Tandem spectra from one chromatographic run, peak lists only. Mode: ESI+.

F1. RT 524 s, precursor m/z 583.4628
peak	m/e	Height
1	115.1123	108
2	293.2124	96
3	295.2254	94
4	571.9079	94
5	572.4088	125
6	579.9246	736
7	580.4273	999
8	580.9293	549
9	581.4291	226
10	581.9340	202

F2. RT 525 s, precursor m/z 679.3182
peak	m/e	Height
1	283.2602	23
2	337.1052	387
3	338.1079	90
4	339.1102	30
5	365.1362	999
6	366.1390	195
7	367.1387	51

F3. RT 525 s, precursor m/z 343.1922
peak	m/e	Height
1	105.0338	352
2	106.0356	75
3	107.0391	53
4	116.9680	56
5	163.0746	999
6	164.0777	146
7	221.1124	53
8	261.1093	53
9	285.3033	56
10	327.1958	56

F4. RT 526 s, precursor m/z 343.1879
peak	m/e	Height
1	105.0339	412
2	106.0374	49
3	130.0755	39
4	163.0756	999
5	164.0806	173
6	193.0143	39
7	301.1311	45
8	341.2653	29

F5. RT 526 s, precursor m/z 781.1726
peak	m/e	Height
1	115.1109	410
2	117.0936	263
3	173.1509	809
4	283.2635	305
5	337.1048	441
6	352.8109	336
7	365.1370	999
8	772.0837	273
9	778.5717	273
10	779.5298	273

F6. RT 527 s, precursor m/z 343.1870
peak	m/e	Height
1	105.0329	475
2	106.0378	81
3	135.0773	63
4	150.0732	42
5	162.9852	44
6	163.0751	999
7	164.0800	225
8	165.0795	39
9	205.0744	39
10	228.1776	54

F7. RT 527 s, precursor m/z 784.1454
peak	m/e	Height
1	117.0904	262
2	173.1550	344
3	337.0991	284
4	365.1347	999
5	366.1387	262
6	780.5839	726
7	781.0953	830
8	781.5934	950
9	781.6600	224
10	782.0942	437

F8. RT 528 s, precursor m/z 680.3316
peak	m/e	Height
1	243.1023	22
2	337.1049	425
3	338.1086	111
4	339.1088	35
5	365.1362	999
6	366.1391	242
7	367.1432	46
8	663.4496	21

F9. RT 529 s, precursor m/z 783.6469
peak	m/e	Height
1	117.0912	127
2	173.1538	172
3	175.1348	133
4	337.1053	332
5	365.1349	658
6	366.1362	299
7	780.5933	999
8	781.0922	771
9	781.5939	559
10	782.0924	247

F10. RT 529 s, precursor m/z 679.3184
peak	m/e	Height
1	337.1050	471
2	338.1067	152
3	339.1143	21
4	365.1371	999
5	366.1391	236
6	367.1373	29
7	439.2038	47
8	663.4496	39
9	676.4663	22

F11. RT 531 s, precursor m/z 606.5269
peak	m/e	Height
1	173.1530	929
2	261.1108	515
3	269.7241	354
4	298.7387	376
5	365.1331	553
6	366.1389	807
7	597.9507	999
8	598.4591	991
9	598.9578	569
10	600.4244	461

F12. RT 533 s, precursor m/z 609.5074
peak	m/e	Height
1	173.1538	360
2	423.3617	409
3	597.9564	411
4	598.4564	258
5	598.9559	177
6	600.4301	257
7	606.4677	729
8	606.9723	999
9	607.4692	768
10	607.9705	269

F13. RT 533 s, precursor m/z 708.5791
peak	m/e	Height
1	327.0757	49
2	365.1356	999
3	366.1399	338
4	383.1401	126
5	384.1456	34
6	439.1998	129
7	440.2059	34
8	495.2711	69
9	663.4468	93
10	664.4590	41

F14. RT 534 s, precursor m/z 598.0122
peak	m/e	Height
1	115.1120	443
2	141.1150	369
3	173.1546	999
4	174.1554	240
5	214.1531	369
6	231.1937	390
7	233.1729	481
8	299.2417	246
9	327.7602	262
10	359.2613	240

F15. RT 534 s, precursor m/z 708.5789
peak	m/e	Height
1	251.0454	42
2	327.0801	50
3	365.1361	999
4	366.1395	279
5	367.1395	64
6	383.1409	145
7	439.2047	117
8	495.2649	73
9	663.4539	109
10	664.4538	59

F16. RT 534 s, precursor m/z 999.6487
peak	m/e	Height
1	337.1046	999
2	338.1075	299
3	341.2192	68
4	358.1152	65
5	366.7829	68
6	373.1040	81
7	424.9073	68
8	443.3069	65
9	685.4310	345
10	686.4406	118

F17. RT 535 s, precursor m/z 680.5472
peak	m/e	Height
1	327.0782	115
2	337.1052	599
3	338.1093	136
4	365.1351	999
5	366.1387	295
6	383.1416	195
7	439.2050	149
8	495.2678	93
9	663.4536	473
10	664.4551	215

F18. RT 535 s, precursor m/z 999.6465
peak	m/e	Height
1	333.2128	51
2	337.1054	999
3	338.1081	171
4	339.1547	56
5	420.8475	76
6	472.8816	61
7	496.2639	56
8	685.4367	272
9	686.4426	115
10	976.7053	56

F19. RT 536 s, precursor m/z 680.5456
peak	m/e	Height
1	327.0775	163
2	337.1048	539
3	338.1081	124
4	365.1364	999
5	366.1383	242
6	383.1403	388
7	439.2038	179
8	663.4517	710
9	664.4556	363
10	665.4592	112

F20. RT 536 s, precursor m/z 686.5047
peak	m/e	Height
1	206.1322	733
2	235.1588	766
3	301.2175	932
4	308.1947	832
5	362.8981	766
6	408.3308	832
7	677.5016	799
8	679.4466	766
9	683.5249	766
10	686.4988	999

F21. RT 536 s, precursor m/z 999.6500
peak	m/e	Height
1	164.9201	37
2	217.0926	47
3	337.1041	999
4	338.1094	177
5	339.1263	39
6	365.1319	74
7	433.8637	40
8	685.4310	139
9	686.4365	104
10	999.6546	53

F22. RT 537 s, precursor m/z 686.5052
peak	m/e	Height
1	157.1252	604
2	177.1200	674
3	243.1898	604
4	266.8529	697
5	385.1353	813
6	442.2094	651
7	471.3784	721
8	665.4669	999
9	667.5096	697
10	686.5113	813

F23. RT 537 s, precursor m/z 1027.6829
peak	m/e	Height
1	309.0714	46
2	365.1349	999
3	366.1385	312
4	367.1376	130
5	383.1315	71
6	485.7789	42
7	608.3905	42
8	663.4396	79
9	685.4356	276
10	686.4411	151

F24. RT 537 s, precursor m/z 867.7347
peak	m/e	Height
1	108.0825	369
2	173.1517	999
3	175.1266	384
4	231.1964	553
5	233.1781	384
6	289.2394	553
7	291.2174	430
8	853.2147	369
9	859.6524	477
10	864.7083	400

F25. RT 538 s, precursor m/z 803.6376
peak	m/e	Height
1	112.0871	300
2	141.1134	999
3	244.1579	139
4	337.1010	96
5	365.1306	161
6	372.2708	84
7	495.2632	189
8	733.5016	220
9	734.5043	114
10	735.5036	114

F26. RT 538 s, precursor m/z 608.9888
peak	m/e	Height
1	117.0913	107
2	233.1765	137
3	270.2201	94
4	295.2208	98
5	597.9554	237
6	598.4551	338
7	600.4261	198
8	606.4675	999
9	606.9700	908
10	607.4703	437

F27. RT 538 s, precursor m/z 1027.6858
peak	m/e	Height
1	364.1373	41
2	365.1355	999
3	366.1379	371
4	367.1404	76
5	495.2586	58
6	555.0333	39
7	611.4243	39
8	664.4496	43
9	685.4338	101
10	686.4325	52

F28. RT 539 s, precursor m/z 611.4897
peak	m/e	Height
1	231.1947	75
2	243.1749	106
3	337.1058	130
4	600.4384	71
5	607.9667	143
6	608.4880	80
7	608.9441	852
8	609.4446	999
9	609.5314	69
10	609.9485	373

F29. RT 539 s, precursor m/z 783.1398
peak	m/e	Height
1	115.1101	280
2	117.0889	186
3	173.1530	383
4	365.1338	131
5	366.1391	87
6	369.2618	135
7	780.5939	999
8	780.8550	87
9	781.0934	717
10	781.5961	607

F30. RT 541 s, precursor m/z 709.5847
peak	m/e	Height
1	327.0785	89
2	365.1355	999
3	366.1384	437
4	383.1383	79
5	384.1419	52
6	439.2031	161
7	440.2029	43
8	495.2685	92
9	663.4515	136
10	664.4626	87

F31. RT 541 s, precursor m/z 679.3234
peak	m/e	Height
1	327.0745	49
2	337.1056	503
3	338.1100	84
4	365.1357	999
5	366.1386	285
6	383.1426	81
7	439.2026	80
8	495.2668	59
9	663.4551	175
10	664.4546	106

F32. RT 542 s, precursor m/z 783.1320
peak	m/e	Height
1	115.1103	154
2	117.0899	267
3	173.1527	166
4	337.0926	158
5	365.1369	287
6	659.9643	125
7	773.0287	129
8	780.5905	999
9	781.0948	991
10	781.5942	736

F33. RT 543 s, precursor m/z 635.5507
peak	m/e	Height
1	255.2062	269
2	365.1367	397
3	607.5078	301
4	626.9728	999
5	627.4438	269
6	627.4832	365
7	627.9847	269
8	632.5274	290
9	632.6067	279
10	633.5726	354

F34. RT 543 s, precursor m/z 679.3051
peak	m/e	Height
1	337.1049	495
2	338.1064	78
3	365.1362	999
4	366.1384	290
5	367.1386	49
6	383.1467	38
7	439.2051	36
8	607.3969	49
9	663.4523	97
10	664.4537	59

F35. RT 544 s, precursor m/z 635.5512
peak	m/e	Height
1	115.1116	509
2	117.0915	545
3	173.1536	663
4	284.2629	345
5	289.2406	354
6	337.0987	599
7	626.9779	999
8	627.4769	981
9	627.9757	427
10	628.4739	354

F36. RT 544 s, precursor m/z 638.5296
peak	m/e	Height
1	231.1945	213
2	233.1781	142
3	270.2237	159
4	627.4818	257
5	627.9775	203
6	628.4781	278
7	635.4882	999
8	635.9916	789
9	636.4936	555
10	636.9979	190

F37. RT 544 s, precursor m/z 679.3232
peak	m/e	Height
1	283.2639	41
2	337.1035	486
3	338.1068	130
4	339.1113	41
5	365.1354	999
6	366.1406	234
7	367.1406	38
8	439.1971	57
9	663.4525	69
10	664.4497	49

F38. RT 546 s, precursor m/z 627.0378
peak	m/e	Height
1	117.0901	474
2	173.1535	747
3	175.1331	515
4	231.1972	555
5	233.1764	999
6	269.7224	585
7	301.2151	454
8	365.1350	383
9	625.1368	697
10	625.4838	485

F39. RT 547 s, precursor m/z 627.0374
peak	m/e	Height
1	117.0910	347
2	173.1537	999
3	269.7191	591
4	270.2251	347
5	272.1968	362
6	298.7418	576
7	299.2403	479
8	327.7599	316
9	624.7917	336
10	625.1372	453

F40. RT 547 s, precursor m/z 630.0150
peak	m/e	Height
1	115.1127	378
2	173.1534	879
3	231.1957	572
4	241.2024	250
5	269.7180	309
6	289.2371	327
7	626.9763	795
8	627.4760	999
9	627.9763	414
10	628.4716	337

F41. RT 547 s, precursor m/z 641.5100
peak	m/e	Height
1	173.1519	92
2	214.1552	102
3	272.1981	61
4	365.1313	84
5	629.4584	74
6	629.9565	72
7	637.9655	875
8	638.4678	999
9	638.9691	559
10	639.4678	185

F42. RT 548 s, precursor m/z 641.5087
peak	m/e	Height
1	173.1528	99
2	272.1941	63
3	629.4486	51
4	629.9461	64
5	630.4609	62
6	637.9660	973
7	638.4681	999
8	638.9708	549
9	639.4697	222
10	639.9645	56

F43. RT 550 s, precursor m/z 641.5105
peak	m/e	Height
1	115.1122	87
2	272.1960	60
3	365.1353	99
4	629.4525	93
5	629.9584	123
6	637.9655	574
7	638.4673	999
8	638.9677	382
9	639.4778	300
10	639.9764	88

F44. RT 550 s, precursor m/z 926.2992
peak	m/e	Height
1	117.0927	89
2	173.1501	105
3	174.1555	93
4	282.9505	109
5	289.2356	155
6	583.0555	105
7	922.0093	999
8	923.0133	622
9	923.7413	93
10	924.0184	128

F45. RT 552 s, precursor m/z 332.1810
peak	m/e	Height
1	105.0348	220
2	106.0402	37
3	149.0302	42
4	149.0593	999
5	150.0635	202
6	151.0936	46
7	281.8683	40

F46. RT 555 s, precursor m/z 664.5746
peak	m/e	Height
1	173.1527	682
2	231.2179	341
3	272.2057	317
4	353.0762	623
5	656.0027	317
6	656.4951	999
7	657.0155	411
8	661.4990	353
9	661.6016	411
10	662.1614	470

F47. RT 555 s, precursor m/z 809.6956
peak	m/e	Height
1	117.0929	363
2	145.1242	245
3	173.1534	581
4	176.1396	236
5	231.2043	290
6	272.1729	263
7	283.2631	999
8	284.2691	372
9	365.1359	490
10	371.2397	263

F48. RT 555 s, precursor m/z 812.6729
peak	m/e	Height
1	115.1125	179
2	117.0912	158
3	231.1958	124
4	233.1750	138
5	365.1378	152
6	366.1410	107
7	809.6136	403
8	810.1180	999
9	810.6190	455
10	811.1157	255

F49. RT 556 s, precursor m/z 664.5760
peak	m/e	Height
1	115.1127	413
2	117.0908	336
3	173.1534	491
4	175.1304	379
5	233.1731	293
6	365.1349	431
7	656.0000	930
8	656.5046	999
9	657.5130	457
10	663.0015	336

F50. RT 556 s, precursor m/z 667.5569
peak	m/e	Height
1	117.0899	81
2	231.1947	153
3	327.7549	84
4	353.0828	125
5	656.4946	114
6	658.4794	95
7	664.5081	755
8	665.0171	999
9	665.5163	383
10	666.0211	170

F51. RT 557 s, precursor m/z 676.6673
peak	m/e	Height
1	243.1927	23
2	251.1521	21
3	270.2346	28
4	283.2654	66
5	337.1056	652
6	338.1053	119
7	365.1360	999
8	366.1401	288
9	439.1944	33
10	671.9907	22

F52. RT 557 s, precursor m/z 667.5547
peak	m/e	Height
1	117.0914	107
2	173.1532	168
3	269.7154	71
4	656.0005	126
5	656.4951	101
6	658.9816	95
7	664.5124	728
8	665.0126	999
9	665.5136	498
10	666.0139	148

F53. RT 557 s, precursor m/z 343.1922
peak	m/e	Height
1	105.0337	449
2	106.0398	73
3	115.0730	54
4	163.0760	999
5	164.0775	156
6	181.1113	68
7	191.0282	68
8	259.0896	54
9	302.0893	73
10	341.2659	71

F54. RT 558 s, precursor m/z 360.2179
peak	m/e	Height
1	105.0338	382
2	106.0362	31
3	163.0755	999
4	164.0795	133

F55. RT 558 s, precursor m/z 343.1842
peak	m/e	Height
1	105.0326	448
2	106.0663	46
3	107.9667	40
4	129.9872	69
5	144.9278	47
6	149.0957	38
7	163.0754	999
8	164.0773	155
9	171.0864	46
10	341.2605	79

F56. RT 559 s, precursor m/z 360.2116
peak	m/e	Height
1	105.0336	244
2	106.0371	28
3	163.0756	999
4	164.0793	127

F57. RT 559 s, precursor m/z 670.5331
peak	m/e	Height
1	115.1121	74
2	173.1531	122
3	214.1604	72
4	231.1952	67
5	658.4819	73
6	666.9877	797
7	667.4894	999
8	667.9873	423
9	668.4906	277
10	668.9872	102

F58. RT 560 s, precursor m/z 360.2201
peak	m/e	Height
1	105.0327	298
2	106.0367	37
3	163.0752	999
4	164.0792	115

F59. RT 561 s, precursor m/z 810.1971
peak	m/e	Height
1	115.1124	652
2	117.0912	510
3	173.1538	707
4	175.1352	231
5	283.2615	496
6	337.1022	224
7	365.1358	999
8	801.0963	258
9	808.5883	340
10	808.6841	272

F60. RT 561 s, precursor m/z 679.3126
peak	m/e	Height
1	243.0957	30
2	337.1053	541
3	338.1083	158
4	339.1064	24
5	365.1366	999
6	366.1391	213
7	367.1417	42
8	675.9659	21

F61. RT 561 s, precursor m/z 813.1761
peak	m/e	Height
1	115.1122	199
2	173.1544	218
3	175.1324	142
4	231.1927	142
5	365.1371	228
6	809.6162	708
7	810.1172	999
8	810.6188	996
9	811.1207	346
10	811.6227	273

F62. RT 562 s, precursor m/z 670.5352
peak	m/e	Height
1	115.1107	68
2	173.1524	61
3	272.1931	52
4	365.1373	60
5	658.9791	118
6	666.9879	999
7	667.4900	808
8	667.9940	557
9	668.4922	221
10	668.9989	107

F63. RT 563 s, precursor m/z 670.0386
peak	m/e	Height
1	115.1097	39
2	173.1530	43
3	311.2217	35
4	658.9706	72
5	666.0056	64
6	666.5137	49
7	666.9869	999
8	667.4874	958
9	667.9872	528
10	668.4865	222

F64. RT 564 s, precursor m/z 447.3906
peak	m/e	Height
1	121.0287	107
2	149.0235	999
3	150.0256	249
4	167.0331	279
5	191.0307	51
6	277.1481	58
7	307.1873	62
8	365.1344	186
9	366.1346	73
10	445.1837	54

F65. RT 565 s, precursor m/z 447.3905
peak	m/e	Height
1	141.1635	55
2	149.0234	999
3	150.0268	53
4	167.0337	480
5	226.9508	56
6	307.1915	71
7	365.1385	131
8	366.1361	50
9	405.3573	44
10	433.2047	55

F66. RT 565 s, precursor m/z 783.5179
peak	m/e	Height
1	173.1549	73
2	255.2292	79
3	272.9607	92
4	273.1710	92
5	291.2206	101
6	337.1043	999
7	338.1081	238
8	412.9760	76
9	442.3235	76
10	470.3254	108

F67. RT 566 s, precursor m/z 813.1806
peak	m/e	Height
1	115.1121	133
2	117.0904	146
3	173.1546	277
4	231.1956	131
5	365.1399	221
6	809.6183	558
7	810.1184	999
8	810.6165	607
9	811.1210	161
10	811.6137	150

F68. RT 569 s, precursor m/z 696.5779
peak	m/e	Height
1	115.1099	117
2	353.0734	159
3	381.1055	230
4	685.0123	174
5	686.0268	111
6	693.0197	128
7	693.5320	999
8	693.9625	125
9	694.0319	703
10	694.5364	600

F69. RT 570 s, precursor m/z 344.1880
peak	m/e	Height
1	105.0334	271
2	106.0363	69
3	107.9646	84
4	123.9411	75
5	163.0761	999
6	164.0796	185
7	206.9348	61
8	224.1261	69
9	307.2212	58

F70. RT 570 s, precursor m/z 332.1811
peak	m/e	Height
1	105.0341	309
2	106.0373	49
3	107.9646	44
4	125.0947	44
5	149.0600	999
6	149.1028	40
7	150.0640	169
8	163.1018	55
9	185.8859	55
10	330.2249	49

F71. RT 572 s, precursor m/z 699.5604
peak	m/e	Height
1	115.1112	66
2	173.1526	133
3	309.2783	62
4	343.1527	62
5	687.9985	68
6	696.0099	610
7	696.5116	999
8	697.0135	437
9	697.5107	156
10	698.0173	71

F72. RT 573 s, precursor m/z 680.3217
peak	m/e	Height
1	173.1536	21
2	233.1741	23
3	337.1049	575
4	338.1085	89
5	339.1132	36
6	365.1364	999
7	366.1397	239
8	367.1434	42
9	523.3800	20
10	663.4463	20

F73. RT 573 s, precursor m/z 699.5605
peak	m/e	Height
1	115.1119	54
2	117.0938	45
3	173.1548	80
4	309.2733	72
5	687.9984	46
6	696.0080	653
7	696.5101	999
8	697.0131	657
9	697.5142	266
10	698.0096	83

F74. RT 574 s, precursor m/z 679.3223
peak	m/e	Height
1	173.1546	32
2	255.1648	24
3	337.1049	565
4	338.1082	167
5	365.1362	999
6	366.1396	362
7	367.1406	27
8	676.5956	29

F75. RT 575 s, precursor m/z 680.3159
peak	m/e	Height
1	243.1005	23
2	337.1051	568
3	338.1077	138
4	339.1114	35
5	365.1362	999
6	366.1398	235
7	367.1400	72
8	678.5035	32

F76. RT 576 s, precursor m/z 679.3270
peak	m/e	Height
1	231.1931	33
2	283.2669	23
3	337.1060	665
4	338.1058	143
5	365.1355	999
6	366.1396	276
7	367.1486	41

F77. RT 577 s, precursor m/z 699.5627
peak	m/e	Height
1	115.1105	78
2	117.0899	91
3	173.1520	138
4	309.2747	165
5	337.1036	76
6	696.0078	999
7	696.5113	999
8	697.0118	685
9	697.5090	116
10	698.0182	173

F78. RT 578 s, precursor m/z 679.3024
peak	m/e	Height
1	283.2616	26
2	337.1057	502
3	338.1085	135
4	339.1093	26
5	365.1371	999
6	366.1389	280
7	367.1418	36

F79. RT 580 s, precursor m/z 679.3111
peak	m/e	Height
1	337.1047	538
2	338.1066	75
3	339.1093	25
4	365.1362	999
5	366.1396	226
6	367.1428	40
7	663.4493	38

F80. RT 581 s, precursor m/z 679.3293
peak	m/e	Height
1	283.2656	32
2	337.1048	531
3	338.1068	104
4	339.1093	31
5	365.1364	999
6	366.1394	253
7	367.1429	29

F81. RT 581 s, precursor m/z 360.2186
peak	m/e	Height
1	105.0329	351
2	106.0373	22
3	107.9659	21
4	163.0760	999
5	164.0791	159
6	165.0812	32

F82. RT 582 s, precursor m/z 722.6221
peak	m/e	Height
1	117.0900	436
2	173.1548	620
3	185.1389	333
4	283.2662	689
5	381.1075	999
6	382.1200	379
7	424.4037	322
8	708.9077	322
9	719.6035	390
10	720.6356	597

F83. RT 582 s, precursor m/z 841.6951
peak	m/e	Height
1	115.1135	159
2	173.1542	130
3	176.1383	147
4	185.1389	114
5	227.1939	175
6	365.1352	135
7	838.6362	493
8	839.1392	999
9	839.6463	404
10	840.1415	130

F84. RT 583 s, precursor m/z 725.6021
peak	m/e	Height
1	115.1108	181
2	117.0903	86
3	173.1523	135
4	231.1955	71
5	283.2634	62
6	381.1119	106
7	722.5527	730
8	723.0523	999
9	723.5580	287
10	724.0503	189

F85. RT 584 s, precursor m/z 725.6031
peak	m/e	Height
1	173.1553	132
2	337.0999	79
3	381.1095	76
4	714.0375	70
5	714.5376	102
6	715.0477	80
7	722.5518	999
8	723.0538	760
9	723.5568	656
10	724.0597	169

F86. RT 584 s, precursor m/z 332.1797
peak	m/e	Height
1	105.0330	349
2	129.0549	27
3	149.0599	999
4	150.0622	140
5	151.0759	48
6	151.0930	30
7	155.0854	33
8	173.0973	29
9	209.1172	27
10	279.2242	33

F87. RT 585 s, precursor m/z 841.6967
peak	m/e	Height
1	115.1095	125
2	117.0894	98
3	173.1527	129
4	174.1567	94
5	231.2018	107
6	233.1695	79
7	838.6328	999
8	839.1394	741
9	839.6368	422
10	840.1442	264

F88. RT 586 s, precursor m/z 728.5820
peak	m/e	Height
1	117.0914	130
2	173.1528	182
3	232.2003	109
4	272.1926	80
5	301.2155	116
6	428.3032	83
7	725.0276	999
8	725.5317	890
9	726.0371	888
10	726.5464	230

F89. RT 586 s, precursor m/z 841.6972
peak	m/e	Height
1	115.1157	132
2	117.0914	199
3	173.1541	199
4	175.1358	116
5	231.1972	92
6	233.1718	95
7	838.6377	950
8	839.1388	999
9	839.6417	769
10	840.1477	199

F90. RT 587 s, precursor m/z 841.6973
peak	m/e	Height
1	115.0749	82
2	117.0912	145
3	173.1519	159
4	231.1940	84
5	366.1394	82
6	838.6338	999
7	839.0368	84
8	839.1349	786
9	839.6362	467
10	840.1421	240

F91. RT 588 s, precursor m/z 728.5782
peak	m/e	Height
1	173.1532	96
2	272.2056	55
3	289.2357	65
4	337.1075	72
5	717.0257	59
6	725.0297	597
7	725.5301	999
8	726.0331	521
9	726.5323	232
10	727.0424	75

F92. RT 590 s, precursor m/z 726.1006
peak	m/e	Height
1	115.1113	63
2	117.0901	64
3	173.1520	153
4	231.1977	63
5	381.1107	89
6	722.5552	596
7	723.0519	999
8	723.5546	536
9	724.0595	185
10	724.5583	77

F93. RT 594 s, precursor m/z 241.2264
peak	m/e	Height
1	163.0728	999
2	182.9619	631
3	186.0432	736
4	192.9839	605
5	198.9363	578
6	211.0593	605
7	218.9624	657
8	220.0965	657
9	221.0473	631
10	234.9599	631

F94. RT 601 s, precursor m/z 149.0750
peak	m/e	Height
1	96.9717	122
2	105.0457	375
3	106.0471	157
4	112.9662	82
5	115.0500	69
6	121.1164	66
7	125.9871	66
8	126.9822	69
9	130.9788	72
10	149.0744	999

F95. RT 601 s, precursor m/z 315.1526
peak	m/e	Height
1	105.0441	439
2	106.0474	117
3	117.0118	73
4	149.0734	999
5	150.0785	119
6	192.9643	54
7	247.9401	57
8	249.0622	54
9	250.9453	57
10	296.0738	54

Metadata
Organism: Homo sapiens
MS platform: maXis
Preparation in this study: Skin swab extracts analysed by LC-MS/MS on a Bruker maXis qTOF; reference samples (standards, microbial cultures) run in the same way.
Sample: material: skin swab
Title: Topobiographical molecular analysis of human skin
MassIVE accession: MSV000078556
